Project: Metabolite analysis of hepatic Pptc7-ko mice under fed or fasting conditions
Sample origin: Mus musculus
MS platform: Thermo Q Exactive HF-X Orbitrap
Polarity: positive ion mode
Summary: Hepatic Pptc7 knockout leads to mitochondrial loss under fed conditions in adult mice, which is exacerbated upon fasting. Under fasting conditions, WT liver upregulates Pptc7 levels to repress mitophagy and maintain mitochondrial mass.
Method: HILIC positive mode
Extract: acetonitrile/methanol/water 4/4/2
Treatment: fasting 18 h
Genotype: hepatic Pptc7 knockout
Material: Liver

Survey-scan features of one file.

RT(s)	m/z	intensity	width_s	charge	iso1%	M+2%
555	157.5729	4.1e5	4	-	-	-
555	304.0740	3.1e5	7	-	-	-
555	180.0865	2.9e5	18	-	-	-
555	139.6631	2.8e5	3	-	-	-
555	222.1831	2.3e5	4	-	-	-
556	104.0377	2.9e6	5	1	5	-
556	103.8478	9.9e5	3	-	-	-
557	167.0484	1.9e6	52	-	-	-
557	104.3679	1.1e6	4	-	-	-
557	511.1349	3.1e5	9	-	-	-
558	106.1115	1.7e6	12	-	-	-
559	105.1044	2.7e6	13	1	6	-
560	258.1697	1.0e6	7	1	15	-
560	138.0549	8.5e5	6	-	-	-
560	160.0369	4.4e5	4	-	-	-
560	103.5677	3.3e5	6	-	-	-
560	104.6512	2.4e5	3	-	-	-
560	105.0425	1.3e6	8	-	-	-
560	200.0229	1.1e6	47	-	-	-
560	279.0385	9.9e5	16	-	-	-
560	203.0525	5.9e5	8	-	-	-
560	263.0609	5.2e5	15	-	-	-
560	380.2559	3.9e5	4	-	-	-
562	103.8480	8.6e5	7	-	-	-
562	104.0514	7.5e5	3	-	-	-
562	104.1645	4.2e5	6	-	-	-
563	240.1204	9.8e5	6	1	13	-
563	104.1630	5.9e5	7	-	-	-
564	495.1574	5.5e5	4	1	22	-
564	135.1147	2.9e5	4	-	-	-
564	796.5235	2.6e5	12	-	-	-
564	123.0441	2.4e5	5	-	-	-
565	165.0544	9.4e5	5	-	-	-
565	136.0757	9.3e5	5	-	-	-
565	105.1134	8.2e5	8	-	-	-
565	517.0878	4.7e5	4	-	-	-
565	226.0449	3.6e5	4	-	-	-
565	104.0381	1.7e6	3	-	-	-
566	120.9663	2.8e5	33	-	-	-
568	124.0870	4.4e5	7	-	-	-
568	730.1661	2.9e5	3	-	-	-
568	446.3110	2.2e5	5	-	-	-
568	211.0688	2.9e6	5	1	8	-
568	130.0499	1.3e6	5	-	-	-
568	233.0508	4.8e5	6	-	-	-
568	172.0603	4.7e5	4	-	-	-
568	171.0763	2.7e5	5	-	-	-
568	269.0807	2.5e5	4	-	-	-
569	72.0814	7.9e5	4	1	7	-
569	84.0813	7.3e5	5	-	-	-
569	174.0500	4.9e5	5	-	-	-
570	260.1491	1.8e6	6	1	15	-
570	104.0712	5.4e5	5	-	-	-
570	207.0795	3.5e5	8	-	-	-
572	72.0814	8.3e5	3	1	6	-
573	104.1761	9.1e5	5	-	-	-
574	124.0871	6.0e5	6	1	11	-
574	119.0816	3.8e5	6	-	-	-
574	188.1756	3.6e5	27	-	-	-
574	104.0399	3.2e5	3	-	-	-
574	139.1230	2.4e5	50	-	-	-
574	225.2072	8.4e5	39	1	14	-
576	240.0953	1.5e6	5	1	10	-
576	74.0971	1.3e6	33	-	-	-
576	218.1134	1.3e6	5	-	-	-
576	201.0869	1.1e6	5	1	10	-
576	113.1076	2.4e5	39	-	-	-
577	105.0427	1.6e6	9	-	-	-
577	72.0814	7.7e5	16	1	7	-
577	176.0108	2.8e5	5	-	-	-
578	159.0764	3.0e5	5	-	-	-
578	105.1135	2.2e5	10	-	-	-
578	688.1560	9.7e5	5	1	28	-
578	710.1378	2.9e5	3	1	27	-
579	86.0970	9.8e5	8	-	-	-
579	116.1072	3.5e5	17	-	-	-
580	105.0426	1.9e6	6	-	-	-
580	103.1234	7.7e5	31	-	-	-
580	124.0870	6.6e5	19	-	-	-
580	374.2535	3.5e5	5	1	21	-
580	805.5544	2.4e5	12	-	-	-
581	128.9536	3.6e5	19	-	-	-
582	201.1960	3.0e5	30	1	15	-
582	351.0013	2.6e5	16	-	-	-
582	220.0691	2.6e5	7	-	-	-
582	164.1281	4.8e5	8	1	10	-
582	437.1928	2.9e5	15	-	-	-
583	455.1263	8.8e5	4	1	17	8
583	95.0608	5.0e5	9	-	-	-
583	163.0477	4.2e5	5	-	-	-
584	148.0344	1.3e6	10	-	-	-
584	497.1335	3.6e5	5	1	22	-
584	158.1287	3.0e5	7	-	-	-
584	519.1157	2.5e5	5	1	23	-
584	685.4355	9.2e5	23	1	53	-
584	378.1326	2.7e5	5	-	-	-
584	105.0679	2.6e5	5	-	-	-
585	138.0552	1.1e6	10	-	-	-
586	160.0342	2.0e6	5	-	-	-
587	778.5157	9.7e5	7	1	54	-
587	157.0971	9.0e5	6	1	8	-
587	255.0651	5.9e5	6	-	-	-
587	123.0555	5.9e5	6	-	-	-
587	214.0385	3.4e5	6	-	-	-
587	277.0470	3.2e5	6	-	-	-
587	205.0253	1.9e6	4	-	-	-
587	218.1751	1.0e6	5	1	14	-
587	228.0865	6.9e5	5	1	11	-
587	418.2798	4.0e5	4	1	20	-
587	227.0072	3.5e5	4	-	-	-
587	298.1068	3.1e5	3	-	-	-
589	212.0950	1.4e6	35	-	-	-
589	80.0501	2.3e5	8	-	-	-
589	132.0656	2.3e5	5	-	-	-
590	721.5068	1.9e6	11	1	47	13
590	372.2380	1.1e6	5	1	18	-
590	155.0427	7.4e5	5	-	-	-
590	234.0770	7.4e5	10	1	9	-
590	766.5169	6.6e5	3	1	52	-
590	114.0665	6.2e5	24	-	-	-
590	221.0033	5.3e5	6	-	-	-
590	145.0972	5.0e5	5	-	-	-
590	173.0921	3.9e5	7	-	-	-
590	211.0123	3.6e5	10	-	-	-
590	305.1206	3.4e5	5	-	-	-
590	288.2531	2.9e5	24	1	20	-
590	255.1451	2.9e5	4	-	-	-
590	186.0736	2.4e5	5	-	-	-
591	143.0815	1.9e6	5	1	6	-
591	107.9672	4.4e5	12	-	-	-
591	123.0555	8.9e5	4	-	-	-
591	72.0814	6.3e5	4	-	-	-
592	473.2646	4.4e5	25	-	-	-
592	406.1319	3.0e5	6	-	-	-
593	144.9821	1.9e6	7	1	5	40
593	105.0427	1.4e6	18	-	-	-
593	74.0971	1.2e6	20	-	-	-
593	978.3199	1.2e6	4	1	39	14
593	190.0256	9.3e5	4	-	-	-
593	416.2641	4.4e5	6	1	22	-
593	111.0919	2.8e5	39	-	-	-
593	120.0810	2.5e5	18	-	-	-
593	105.0373	2.3e5	7	-	-	-
594	976.3049	1.6e6	3	1	40	-
594	176.1645	9.0e5	18	-	-	-
594	274.2738	6.4e5	33	-	-	-
594	320.2066	6.2e5	8	1	14	-
594	153.0328	5.0e5	5	-	-	-
594	230.2478	4.2e5	28	1	19	-
594	708.5125	3.8e5	12	1	50	13
594	370.2224	3.1e5	7	-	-	-
594	998.2869	2.4e5	3	-	-	-
594	368.2067	2.4e5	7	-	-	-
595	261.1444	4.5e5	5	-	-	-
595	796.5248	2.9e5	4	1	41	-
595	974.2889	4.8e5	4	1	43	-
596	950.2889	7.6e5	4	1	38	13
596	101.0714	4.1e5	26	-	-	-
596	288.2895	3.0e5	35	-	-	-
596	241.1545	2.8e5	27	-	-	-
597	186.1124	8.4e5	7	1	9	-
597	129.1023	2.7e5	33	-	-	-
597	291.1048	9.3e5	7	-	-	-
597	948.2735	3.8e5	4	1	41	-
598	247.0576	1.6e6	5	1	7	-
598	157.0972	1.2e6	5	1	8	-
598	381.0854	9.8e5	3	1	13	-
598	356.2065	8.0e5	5	1	24	-
598	241.0293	6.8e5	7	1	7	-
598	768.5323	4.9e5	10	1	58	-
598	269.0394	3.3e5	5	-	-	-
598	414.2483	3.0e5	5	1	20	-
598	460.2693	2.5e5	14	-	-	-
598	403.0675	2.5e5	4	-	-	-
599	148.0968	1.7e6	5	1	8	-
599	157.0608	1.4e6	12	1	6	-
599	808.1462	1.4e6	5	1	33	9
599	132.0768	1.2e6	4	-	-	-
599	302.1419	4.8e5	3	-	-	-
599	830.1280	4.7e5	3	1	32	-
599	216.1230	3.5e5	4	-	-	-
599	120.0478	3.1e5	21	-	-	-
599	111.0556	2.7e5	16	-	-	-
599	136.0618	2.7e6	5	1	6	33
599	211.1052	1.3e6	4	1	8	-
599	588.1102	9.5e5	5	1	19	-
599	315.1085	7.6e5	3	1	19	-
599	100.0762	5.1e5	4	-	-	-
599	84.0814	3.8e5	4	-	-	-
599	126.0915	2.8e5	4	-	-	-
600	100.0874	5.5e5	35	-	-	-
600	922.2580	3.6e5	4	1	34	16
600	183.0434	3.5e5	4	-	-	-
600	364.1170	2.5e5	5	-	-	-
600	220.1179	2.3e5	5	-	-	-
601	143.0815	1.9e6	6	1	5	-
601	232.1542	8.8e5	6	1	11	-
601	248.1855	6.9e5	6	1	12	-
601	116.1072	4.2e5	19	-	-	-
602	86.0970	9.6e5	20	-	-	-
602	69.0454	2.6e5	18	-	-	-
603	164.0739	1.6e6	6	1	8	-
603	147.0474	1.3e6	6	-	-	-
603	190.1186	6.9e5	5	-	-	-
603	103.1234	6.0e5	8	-	-	-
603	118.1228	3.8e5	38	-	-	-
603	108.0111	3.1e5	4	-	-	-
603	358.2950	2.5e5	5	-	-	-
603	358.2221	1.5e6	4	1	24	-
603	169.9857	1.4e6	3	-	-	-
603	102.0918	9.8e5	7	-	-	-
603	239.1058	3.6e5	9	-	-	-
603	368.0942	3.3e5	7	-	-	-
603	185.9600	2.6e5	3	-	-	-
603	420.0148	2.4e5	3	-	-	-
604	85.0289	2.4e6	3	-	-	-
604	161.0920	2.0e6	4	-	-	-
604	246.0217	6.7e5	6	-	-	-
604	127.0504	5.4e5	3	-	-	-
604	894.2261	4.1e5	3	-	-	-
604	147.0222	3.9e5	5	-	-	-
604	330.0097	3.7e5	9	-	-	-
604	476.2286	3.3e5	3	-	-	-
604	144.0655	3.2e5	3	-	-	-
604	134.0812	1.8e6	4	-	-	-
604	234.0764	6.1e5	3	-	-	-
604	117.0661	3.7e5	4	-	-	-
605	398.0331	2.4e6	8	-	-	-
605	302.0871	6.7e5	3	-	-	-
605	189.0306	5.1e5	9	-	-	-
605	163.9777	4.1e5	8	-	-	-
605	400.0289	4.1e5	7	-	-	-
605	149.9997	3.8e5	4	-	-	-
605	273.0183	3.5e5	6	-	-	-
605	126.3709	3.1e5	4	-	-	-
605	270.0100	2.8e5	5	-	-	-
606	523.0479	3.1e6	7	1	15	19
606	773.0770	2.7e6	7	1	21	31
606	125.6772	9.4e5	5	-	-	-
606	648.0631	6.2e5	4	-	-	-
606	393.0775	4.1e5	4	-	-	-
606	168.0480	3.6e5	5	-	-	-
606	539.0219	2.6e5	7	-	-	-
607	948.1265	2.7e5	5	-	-	-
608	768.1210	3.9e5	4	-	-	-
608	699.5791	3.1e5	6	-	-	-
608	518.0925	1.9e6	4	-	-	-
608	204.8409	1.1e6	5	-	-	-
608	125.6758	1.0e6	4	-	-	-
608	813.6026	8.3e5	4	1	63	-
608	689.5872	5.9e5	4	-	-	-
608	80.9645	5.8e5	5	-	-	-
608	630.0740	5.3e5	5	-	-	-
608	755.0885	4.9e5	4	-	-	-
608	149.0379	4.6e5	6	-	-	-
608	130.0221	2.8e5	6	-	-	-
609	127.0190	2.4e6	5	-	-	-
609	203.4093	1.2e6	4	-	-	-
609	126.3691	1.0e6	5	-	-	-
609	252.0340	6.6e5	3	-	-	-
609	688.5876	5.9e5	4	-	-	-
609	939.6163	4.0e5	4	-	-	-
609	332.1448	3.7e5	3	-	-	-
609	413.9974	3.4e5	8	-	-	-
609	295.1290	2.5e5	5	-	-	-
609	824.5923	4.0e5	4	-	-	-
610	203.4121	1.4e6	9	-	-	-
610	204.8381	1.3e6	9	-	-	-
610	350.1016	1.3e6	4	-	-	-
610	407.2387	1.2e6	4	1	20	-
610	79.9903	3.5e5	4	-	-	-
610	100.1120	2.6e5	8	-	-	-
610	332.3308	2.6e5	28	-	-	-
611	169.9857	2.4e6	4	-	-	-
611	145.0495	1.9e6	10	-	-	-
611	140.0682	1.9e6	5	-	-	-
611	144.1019	1.4e6	11	-	-	-
611	185.9599	1.3e6	3	-	-	-
611	156.0420	6.9e5	3	-	-	-
611	211.0127	5.7e5	4	-	-	-
611	168.0326	5.1e5	5	-	-	-
611	663.1184	4.9e5	3	-	-	-
611	413.0892	3.9e5	4	-	-	-
611	781.5533	3.8e5	4	-	-	-
611	270.0639	1.1e6	4	-	-	-
611	866.1939	6.4e5	3	-	-	-
611	282.1001	4.5e5	9	-	-	-
611	266.0553	3.2e5	4	-	-	-
611	560.0847	2.6e5	5	-	-	-
612	126.0550	6.7e5	11	-	-	-
612	367.1497	1.3e6	4	1	21	-
612	596.0766	1.2e6	4	-	-	-
612	346.2222	8.3e5	6	-	-	-
612	148.0968	7.7e5	4	-	-	-
612	203.9379	7.0e5	3	-	-	-
612	204.2773	4.2e5	3	-	-	-
612	202.6437	4.2e5	7	-	-	-
612	205.6184	3.6e5	6	-	-	-
612	204.9344	3.0e5	11	-	-	-
612	174.1487	2.2e5	13	-	-	-
613	102.0917	1.1e6	9	-	-	-
613	188.1028	4.3e5	4	-	-	-
613	161.0920	3.8e5	4	-	-	-
613	160.1081	2.8e5	3	-	-	-
613	318.3002	2.4e5	41	-	-	-
614	134.1176	2.2e6	33	-	-	-
614	310.0565	1.7e6	4	-	-	-
614	259.0924	1.1e6	8	-	-	-
614	390.2483	3.8e5	3	-	-	-
614	222.0548	8.6e5	21	-	-	-
614	140.0019	6.3e5	22	-	-	-
614	222.0048	5.9e5	9	-	-	-
614	407.1106	4.5e5	5	-	-	-
615	680.4800	4.3e5	26	1	51	-
615	167.0737	4.1e5	10	-	-	-
615	270.1310	4.0e5	6	-	-	-
615	248.4031	3.6e5	7	-	-	-
615	111.0920	3.0e5	62	-	-	-
615	247.8929	2.9e5	8	-	-	-
615	206.0774	2.4e5	6	-	-	-
616	663.4535	2.6e6	31	1	48	-
616	105.0427	1.0e6	17	-	-	-
616	274.2739	6.8e5	32	-	-	-
616	542.0687	6.7e5	5	-	-	-
616	189.0758	2.3e5	7	-	-	-
616	104.9927	1.5e6	11	-	-	-
616	105.1107	1.3e6	23	-	-	-
616	165.0509	1.2e6	26	-	-	-
616	852.1803	1.2e6	3	1	34	-
616	74.0971	1.1e6	32	-	-	-
616	124.0871	7.9e5	13	-	-	-
616	225.2072	7.9e5	27	1	16	-
616	129.1025	3.4e5	29	-	-	-
616	241.1545	3.4e5	32	-	-	-
616	69.0454	2.8e5	23	-	-	-
616	186.9954	2.7e5	23	-	-	-
617	146.0188	5.3e5	23	-	-	-
617	144.9822	4.9e5	16	-	-	-
617	120.0809	2.8e5	12	-	-	-
618	203.1393	2.4e5	4	-	-	-
618	86.0606	2.3e6	8	1	5	-
618	197.0896	1.1e6	5	-	-	-
618	372.0835	8.4e5	4	1	15	-
618	114.0553	5.2e5	5	-	-	-
618	103.1234	5.0e5	24	-	-	-
618	473.2644	4.2e5	15	-	-	-
618	245.1498	3.9e5	4	-	-	-
619	688.1140	2.6e6	4	1	24	-
619	147.0764	1.1e6	4	-	-	-
619	247.1288	8.0e5	4	-	-	-
619	378.1506	7.6e5	4	-	-	-
619	360.2010	5.2e5	4	1	21	-
619	178.1074	5.2e5	4	-	-	-
619	389.2364	4.8e5	4	-	-	-
619	792.5333	4.6e5	4	1	57	-
619	311.1209	3.3e5	2	-	-	-
619	289.0791	3.3e5	4	-	-	-
619	176.1282	3.1e5	11	-	-	-
619	146.0812	3.0e5	16	-	-	-
619	704.0811	2.5e5	4	-	-	-
619	794.5101	2.5e5	4	-	-	-
619	649.1048	2.2e5	3	-	-	-
619	88.0763	2.1e6	13	1	8	-
619	70.0658	1.0e6	3	-	-	-
619	161.0921	8.6e5	4	-	-	-
619	138.0550	3.7e5	7	-	-	-
620	74.0607	2.9e6	5	1	4	-
620	157.0608	9.6e5	7	-	-	-
620	400.1325	8.6e5	4	1	16	-
620	267.0974	3.7e5	4	-	-	-
620	234.0871	3.1e5	4	-	-	-
620	300.1262	3.1e5	4	-	-	-
620	213.1231	2.8e5	6	-	-	-
620	247.0936	2.6e5	5	-	-	-
620	260.1492	2.3e5	4	-	-	-
620	117.0742	2.2e5	16	-	-	-
621	388.2328	2.3e6	4	-	-	-
621	340.1753	2.2e6	6	1	18	-
621	257.1242	1.4e6	4	1	14	-
621	359.2035	1.3e6	4	-	-	-
621	664.1164	1.2e6	4	1	23	-
621	371.1131	1.0e6	6	1	14	-
621	246.1448	7.8e5	4	-	-	-
621	114.0665	7.8e5	9	-	-	-
621	240.0841	4.4e5	3	-	-	-
621	710.0960	4.1e5	5	-	-	-
621	382.1708	3.7e5	8	-	-	-
621	460.2691	2.4e5	7	-	-	-
621	374.2170	2.4e5	6	1	24	-
621	556.2186	2.3e5	5	-	-	-
621	97.0765	2.3e5	50	-	-	-
621	782.5113	2.3e5	4	1	36	-
621	308.0907	2.2e5	14	-	-	-
621	838.1641	1.8e6	3	1	32	9
621	721.5066	1.3e6	13	1	49	-
621	766.5168	1.1e6	5	1	52	20
621	256.1007	6.8e5	8	-	-	-
621	386.2171	6.4e5	5	1	24	-
621	230.2477	4.3e5	16	-	-	-
621	518.2750	4.1e5	4	1	24	-
